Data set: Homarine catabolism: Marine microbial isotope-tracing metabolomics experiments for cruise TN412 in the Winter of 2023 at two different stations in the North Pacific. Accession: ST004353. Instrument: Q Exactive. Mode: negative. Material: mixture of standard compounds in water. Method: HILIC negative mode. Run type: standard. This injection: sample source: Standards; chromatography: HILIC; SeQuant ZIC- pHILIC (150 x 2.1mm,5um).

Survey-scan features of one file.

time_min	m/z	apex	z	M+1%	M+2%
7.01	102.055	9.9e4	-	-	-
7.01	186.001	7.6e4	-	-	-
7.01	112.985	4.5e4	-	-	-
7.01	135.035	3.6e4	-	-	-
7.04	150.016	9.4e4	-	-	-
7.04	211.992	3.7e4	-	-	-
7.06	171.999	6.3e4	-	-	-
7.06	101.004	5.7e4	-	-	-
7.12	80.916	6.4e4	-	-	-
7.13	61.036	8.6e4	-	-	-
7.16	123.006	4.2e4	-	-	-
7.19	249.970	7.8e4	-	-	-
7.19	114.935	7.6e4	-	-	-
7.19	283.630	5.7e4	-	-	-
7.21	312.012	1.1e5	-	-	-
7.24	206.046	1.2e5	-	-	-
7.24	61.027	9.9e4	-	-	-
7.24	99.008	7.1e4	-	-	-
7.26	101.077	1.2e5	-	-	-
7.27	154.947	8.9e4	-	-	-
7.27	377.983	8.7e4	-	-	-
7.27	100.970	7.7e4	-	-	-
7.27	61.005	7.6e4	-	-	-
7.27	138.019	5.9e4	-	-	-
7.29	117.091	9.9e4	-	-	-
7.30	63.999	9.5e4	-	-	-
7.30	94.992	7.4e4	-	-	-
7.32	186.002	8.4e4	-	-	-
7.32	102.055	6.8e4	-	-	-
7.36	103.030	1.3e5	-	-	-
7.36	123.005	1.1e5	-	-	-
7.36	212.132	9.0e4	-	-	-
7.39	98.024	1.2e5	-	-	-
7.39	319.140	9.6e4	-	-	-
7.39	239.140	9.5e4	-	-	-
7.41	210.059	1.6e5	-	-	-
7.41	61.998	1.4e5	-	-	-
7.42	100.761	1.5e5	-	-	-
7.42	128.034	1.5e5	-	-	-
7.45	339.904	9.2e4	-	-	-
7.47	170.996	1.4e5	-	-	-
7.48	118.050	1.2e5	-	-	-
7.48	103.998	1.2e5	-	-	-
7.48	226.946	1.0e5	-	-	-
7.50	115.039	1.3e5	-	-	-
7.50	148.025	8.3e4	-	-	-
7.51	79.956	1.4e5	-	-	-
7.53	167.057	1.5e5	-	-	-
7.53	224.906	1.1e5	-	-	-
7.53	104.031	9.4e4	-	-	-
7.55	116.927	1.1e5	-	-	-
7.55	349.111	1.1e5	-	-	-
7.57	239.140	1.2e5	-	-	-
7.57	119.034	9.8e4	-	-	-
7.59	284.081	1.6e5	-	-	-
7.60	168.033	1.4e5	-	-	-
7.62	146.965	1.0e5	-	-	-
7.62	101.098	9.4e4	-	-	-
7.64	214.081	2.0e5	-	-	-
7.64	158.934	1.4e5	-	-	-
7.64	61.027	1.2e5	-	-	-
7.64	212.018	7.3e4	-	-	-
7.65	143.107	1.5e5	-	-	-
7.65	118.050	9.6e4	-	-	-
7.67	71.013	2.0e5	-	-	-
7.68	249.970	8.0e4	-	-	-
7.70	141.001	1.6e5	-	-	-
7.70	103.030	1.5e5	-	-	-
7.71	100.761	2.0e5	-	-	-
7.71	135.970	8.2e4	-	-	-
7.73	103.998	1.2e5	-	-	-
7.73	123.005	9.8e4	-	-	-
7.73	138.019	6.9e4	-	-	-
7.73	336.328	5.3e4	-	-	-
7.74	99.008	1.5e5	-	-	-
7.74	228.932	1.1e5	-	-	-
7.74	61.004	8.0e4	-	-	-
7.76	168.049	1.4e5	-	-	-
7.76	103.030	1.4e5	-	-	-
7.76	154.947	1.2e5	-	-	-
7.76	117.055	1.0e5	-	-	-
7.76	226.944	7.6e4	-	-	-
7.76	129.091	7.5e4	-	-	-
7.77	127.050	1.1e5	-	-	-
7.79	63.999	1.1e5	-	-	-
7.79	114.935	1.0e5	-	-	-
7.81	212.018	7.2e4	-	-	-
7.82	206.046	1.2e5	-	-	-
7.84	61.027	1.0e5	-	-	-
7.87	176.990	1.3e5	-	-	-
7.87	137.940	1.1e5	-	-	-
7.87	112.985	6.3e4	-	-	-
7.87	80.011	6.3e4	-	-	-
7.88	235.121	1.3e5	-	-	-
7.88	83.024	1.2e5	-	-	-
7.91	100.761	1.2e5	-	-	-
7.91	212.875	5.3e4	-	-	-
7.92	211.279	7.2e4	-	-	-
7.92	96.959	5.6e4	-	-	-
7.92	226.941	4.2e4	-	-	-
7.94	115.003	7.4e4	-	-	-
7.94	238.128	5.0e4	-	-	-
7.97	61.027	1.1e5	-	-	-
7.97	61.036	9.5e4	-	-	-
7.97	319.104	9.4e4	-	-	-
7.97	283.630	6.4e4	-	-	-
7.97	212.132	6.4e4	-	-	-
7.97	146.024	6.1e4	-	-	-
8.00	123.945	4.5e4	-	-	-
8.02	171.138	6.5e4	-	-	-
8.02	348.092	6.2e4	-	-	-
8.02	264.109	5.6e4	-	-	-
8.03	239.140	7.3e4	-	-	-
8.03	293.177	6.0e4	-	-	-
8.08	114.935	7.0e4	-	-	-
8.09	101.005	1.0e5	-	-	-
8.09	202.108	5.3e4	-	-	-
8.09	134.046	4.9e4	-	-	-
8.09	151.039	4.6e4	-	-	-
8.12	144.975	6.4e4	-	-	-
8.12	212.876	4.1e4	-	-	-
8.12	80.916	3.4e4	-	-	-
8.14	272.019	6.8e4	-	-	-
8.14	112.984	5.9e4	-	-	-
8.15	87.008	4.3e4	-	-	-
8.15	294.904	4.2e4	-	-	-
8.17	162.959	1.1e5	-	-	-
8.17	312.012	7.2e4	-	-	-
8.18	101.042	5.7e4	-	-	-
8.20	239.987	2.0e5	-	-	-
8.20	141.001	1.4e5	-	-	-
8.20	228.932	8.3e4	-	-	-
8.20	112.016	6.1e4	-	-	-
8.20	103.030	5.0e4	-	-	-
8.20	184.007	3.8e4	-	-	-
8.21	166.957	6.7e4	-	-	-
8.23	216.984	1.0e5	-	-	-
8.23	82.960	4.4e4	-	-	-
8.24	116.034	3.7e4	-	-	-
8.26	106.040	1.2e5	-	-	-
8.26	395.020	5.9e4	-	-	-
8.26	328.975	5.3e4	-	-	-
8.29	151.039	4.6e4	-	-	-
8.30	329.048	8.1e4	-	-	-
8.30	154.087	5.3e4	-	-	-
8.32	228.070	5.2e4	-	-	-
8.32	212.875	4.9e4	-	-	-
8.35	289.056	1.8e5	-	-	-
8.35	535.155	7.5e4	-	-	-
8.38	148.112	5.7e4	-	-	-
8.39	406.902	6.3e4	-	-	-
8.39	462.071	6.3e4	-	-	-
8.39	557.137	4.4e4	-	-	-
8.41	440.089	1.6e5	-	-	-
8.41	478.162	7.2e4	-	-	-
8.41	268.071	5.3e4	-	-	-
8.44	212.000	1.3e5	-	-	-
8.44	367.004	8.9e4	-	-	-
8.44	233.982	7.5e4	-	-	-
8.45	302.001	1.6e5	-	-	-
8.45	396.116	9.6e4	-	-	-
8.45	383.096	8.5e4	-	-	-
8.45	138.019	6.3e4	-	-	-
8.45	92.024	6.2e4	-	-	-
8.45	226.939	5.8e4	-	-	-
8.45	256.985	5.6e4	-	-	-
8.45	193.989	4.5e4	-	-	-
8.47	323.032	9.6e4	-	-	-
8.48	150.016	1.9e5	-	-	-
8.48	123.945	4.0e4	-	-	-
8.50	61.027	9.7e4	-	-	-
8.51	61.002	1.6e5	-	-	-
8.51	213.013	1.0e5	-	-	-
8.51	190.009	9.1e4	-	-	-
8.51	212.018	7.9e4	-	-	-
8.51	146.024	5.9e4	-	-	-
8.51	79.956	5.3e4	-	-	-
8.53	339.123	4.2e4	-	-	-
8.54	339.905	6.9e4	-	-	-
8.56	136.039	1.6e5	-	-	-
8.56	61.004	7.8e4	-	-	-
8.56	212.132	6.2e4	-	-	-
8.59	154.050	8.9e4	-	-	-
8.59	199.170	6.4e4	-	-	-
8.59	123.901	5.2e4	-	-	-
8.61	116.034	1.1e5	-	-	-
8.61	164.035	4.6e4	-	-	-
8.62	144.975	4.5e4	-	-	-
8.67	91.021	1.9e5	-	-	-
8.68	377.143	3.7e4	-	-	-
8.68	143.070	3.1e4	-	-	-
8.70	84.044	4.6e4	-	-	-
8.73	228.932	1.5e5	-	-	-
8.73	355.098	4.0e4	-	-	-
8.73	96.984	3.9e4	-	-	-
8.73	134.972	3.9e4	-	-	-
8.75	335.090	4.4e4	-	-	-
8.76	206.046	1.4e5	-	-	-
8.76	168.027	1.3e5	-	-	-
8.76	119.034	3.3e4	-	-	-
8.78	231.023	1.2e5	-	-	-
8.78	208.020	7.3e4	-	-	-
8.78	320.011	5.4e4	-	-	-
8.78	157.012	4.0e4	-	-	-
8.81	116.034	1.5e5	-	-	-
8.81	104.034	5.8e4	-	-	-
8.81	273.992	5.3e4	-	-	-
8.81	222.915	4.2e4	-	-	-
8.81	110.939	3.0e4	-	-	-
8.81	127.947	2.9e4	-	-	-
8.83	61.036	7.6e4	-	-	-
8.83	228.070	5.0e4	-	-	-
8.83	204.913	4.2e4	-	-	-
8.83	238.127	4.2e4	-	-	-
8.83	336.328	3.8e4	-	-	-
8.84	98.024	1.6e5	-	-	-
8.84	141.000	1.3e5	-	-	-
8.84	74.024	1.2e5	-	-	-
8.84	74.993	6.9e4	-	-	-
8.84	135.035	3.5e4	-	-	-
8.84	328.925	2.7e4	-	-	-
8.87	174.954	4.1e4	-	-	-
8.87	180.958	3.0e4	-	-	-
8.89	264.109	1.1e5	-	-	-
8.90	312.012	1.0e5	-	-	-
8.90	93.017	2.9e4	-	-	-
8.92	377.983	7.2e4	-	-	-
8.92	134.972	4.8e4	-	-	-
8.92	406.902	4.3e4	-	-	-
8.94	214.081	2.0e5	-	-	-
8.94	188.939	1.7e5	-	-	-
8.95	156.942	5.9e4	-	-	-
8.95	235.953	4.4e4	-	-	-
8.97	146.965	8.4e4	-	-	-
8.97	232.924	4.6e4	-	-	-
8.97	157.012	4.2e4	-	-	-
8.98	272.019	1.0e5	-	-	-
8.98	194.939	7.7e4	-	-	-
8.98	294.904	7.1e4	-	-	-
8.98	114.935	5.8e4	-	-	-
8.98	221.155	3.7e4	-	-	-
8.98	334.897	3.1e4	-	-	-
9.00	212.133	6.0e4	-	-	-
9.00	156.954	3.3e4	-	-	-
9.01	162.959	1.8e5	-	-	-
9.01	173.957	7.1e4	-	-	-
9.01	377.143	4.9e4	-	-	-
9.03	97.065	8.1e4	-	-	-
9.05	170.996	1.4e5	-	-	-
9.05	61.004	6.8e4	-	-	-
9.05	140.965	3.5e4	-	-	-
9.09	87.008	5.4e4	-	-	-
9.09	93.017	3.0e4	-	-	-
9.11	185.045	1.0e5	-	-	-
9.12	106.040	1.3e5	-	-	-
9.12	141.055	6.6e4	-	-	-
9.17	140.071	5.3e4	-	-	-
9.18	230.103	3.5e4	-	-	-
9.18	164.035	3.0e4	-	-	-
9.20	91.029	6.8e4	-	-	-
9.20	199.010	5.5e4	-	-	-
9.21	231.038	6.4e4	-	-	-
9.21	112.985	5.7e4	-	-	-
9.23	159.017	1.4e5	-	-	-
9.23	138.032	8.4e4	-	-	-
9.23	325.144	3.8e4	-	-	-
9.23	154.995	3.2e4	-	-	-
9.24	111.005	6.9e4	-	-	-
9.24	123.901	6.8e4	-	-	-
9.24	146.024	4.8e4	-	-	-
9.26	264.047	6.3e4	-	-	-
9.26	158.081	4.3e4	-	-	-
9.26	157.011	4.2e4	-	-	-
9.26	226.933	3.8e4	-	-	-
9.26	151.039	3.4e4	-	-	-
9.27	326.079	5.9e4	-	-	-
9.27	94.042	5.0e4	-	-	-
9.29	283.629	4.6e4	-	-	-
9.30	238.128	3.8e4	-	-	-
9.30	336.328	3.2e4	-	-	-
9.30	135.035	2.8e4	-	-	-
9.33	168.063	5.7e4	-	-	-
9.33	140.071	4.5e4	-	-	-
9.35	231.060	6.0e4	-	-	-
9.37	293.176	5.1e4	-	-	-
9.37	78.966	3.8e4	-	-	-
9.37	143.071	2.7e4	-	-	-
9.38	320.048	5.2e4	-	-	-
9.38	208.057	4.6e4	-	-	-
9.38	104.042	3.0e4	-	-	-
9.40	274.029	6.3e4	-	-	-
9.40	82.960	4.1e4	-	-	-
9.40	250.947	2.9e4	-	-	-
9.41	319.104	6.9e4	-	-	-
9.41	134.972	3.9e4	-	-	-
9.43	96.969	4.1e4	-	-	-
9.44	212.017	5.9e4	-	-	-
9.44	204.913	5.2e4	-	-	-
9.44	86.024	4.0e4	-	-	-
9.46	91.021	2.0e5	-	-	-
9.47	273.098	8.9e4	-	-	-
9.49	332.860	5.0e4	-	-	-
9.50	180.826	1.3e5	-	-	-
9.50	290.007	9.4e4	-	-	-
9.50	61.027	8.5e4	-	-	-
9.50	163.896	7.8e4	-	-	-
9.52	184.822	1.3e5	-	-	-
9.52	292.005	1.2e5	-	-	-
9.52	165.894	9.3e4	-	-	-
9.52	267.963	6.2e4	-	-	-
9.52	144.975	2.7e4	-	-	-
9.54	120.908	6.8e4	-	-	-
9.54	169.849	6.2e4	-	-	-
9.54	83.013	3.5e4	-	-	-
9.55	118.910	5.3e4	-	-	-
9.55	187.061	5.0e4	-	-	-
9.55	167.851	3.8e4	-	-	-
9.55	330.861	3.2e4	-	-	-
9.57	106.040	6.8e4	-	-	-
9.57	78.966	4.0e4	-	-	-
9.60	311.075	7.7e4	-	-	-
9.60	116.549	5.7e4	-	-	-
9.60	77.968	3.4e4	-	-	-
9.60	235.953	3.3e4	-	-	-
9.60	171.102	3.3e4	-	-	-
9.61	61.010	4.1e4	-	-	-
9.61	133.032	3.7e4	-	-	-
9.64	128.034	4.2e4	-	-	-
9.64	135.035	2.6e4	-	-	-
9.66	96.969	3.1e4	-	-	-
9.67	255.085	1.7e5	-	-	-
9.67	250.037	8.1e4	-	-	-
9.67	295.078	6.3e4	-	-	-
9.70	146.965	7.8e4	-	-	-
9.70	211.279	5.6e4	-	-	-
9.70	104.042	4.0e4	-	-	-
9.70	79.956	3.8e4	-	-	-
9.72	174.954	5.7e4	-	-	-
9.72	103.028	3.7e4	-	-	-
9.72	310.036	2.4e4	-	-	-
9.74	242.104	5.0e4	-	-	-
9.74	134.972	4.9e4	-	-	-
9.74	234.932	4.1e4	-	-	-
9.75	272.019	1.2e5	-	-	-
9.75	96.984	4.1e4	-	-	-
9.77	227.202	3.4e4	-	-	-
9.80	173.957	9.1e4	-	-	-
9.80	204.913	4.0e4	-	-	-
9.81	312.012	8.2e4	-	-	-
9.83	377.983	4.6e4	-	-	-
9.83	140.965	3.7e4	-	-	-
9.83	135.035	3.2e4	-	-	-
9.84	222.915	7.0e4	-	-	-
9.84	180.958	5.7e4	-	-	-
9.84	232.925	5.5e4	-	-	-
9.86	328.925	5.2e4	-	-	-
9.87	61.017	1.7e5	-	-	-
9.87	166.957	1.2e5	-	-	-
9.87	80.011	1.2e5	-	-	-
9.87	156.943	8.6e4	-	-	-
9.87	112.998	7.1e4	-	-	-
9.87	144.975	5.7e4	-	-	-
9.90	315.055	7.7e4	-	-	-
9.90	212.132	6.8e4	-	-	-
9.90	82.960	4.7e4	-	-	-
9.90	78.966	3.6e4	-	-	-
9.92	77.968	4.6e4	-	-	-
9.94	212.019	6.7e4	-	-	-
9.94	346.872	4.0e4	-	-	-
9.95	123.901	7.1e4	-	-	-
9.95	391.093	3.6e4	-	-	-
9.95	79.956	3.1e4	-	-	-
9.97	249.083	1.4e5	-	-	-
9.97	272.087	8.0e4	-	-	-
9.97	97.065	6.6e4	-	-	-
9.97	86.024	5.3e4	-	-	-
9.98	61.027	7.0e4	-	-	-
9.98	376.153	6.4e4	-	-	-
9.98	308.013	6.2e4	-	-	-
10.00	397.207	1.4e5	-	-	-
10.00	141.000	1.3e5	-	-	-
10.00	119.034	1.0e5	-	-	-
10.00	185.045	6.0e4	-	-	-
10.00	145.097	5.4e4	-	-	-
10.00	165.040	4.7e4	-	-	-
10.00	143.070	4.4e4	-	-	-
10.01	375.225	8.2e4	-	-	-
10.03	390.165	1.1e5	-	-	-
10.03	242.041	1.1e5	-	-	-
10.03	398.197	9.5e4	-	-	-
10.03	406.902	9.3e4	-	-	-
10.03	383.123	7.8e4	-	-	-
10.03	212.875	6.0e4	-	-	-
10.03	413.137	5.7e4	-	-	-
10.03	184.007	4.9e4	-	-	-
10.04	391.155	1.1e5	-	-	-
10.04	135.970	6.7e4	-	-	-
10.04	188.105	6.3e4	-	-	-
10.04	412.147	5.6e4	-	-	-
10.04	140.071	4.7e4	-	-	-
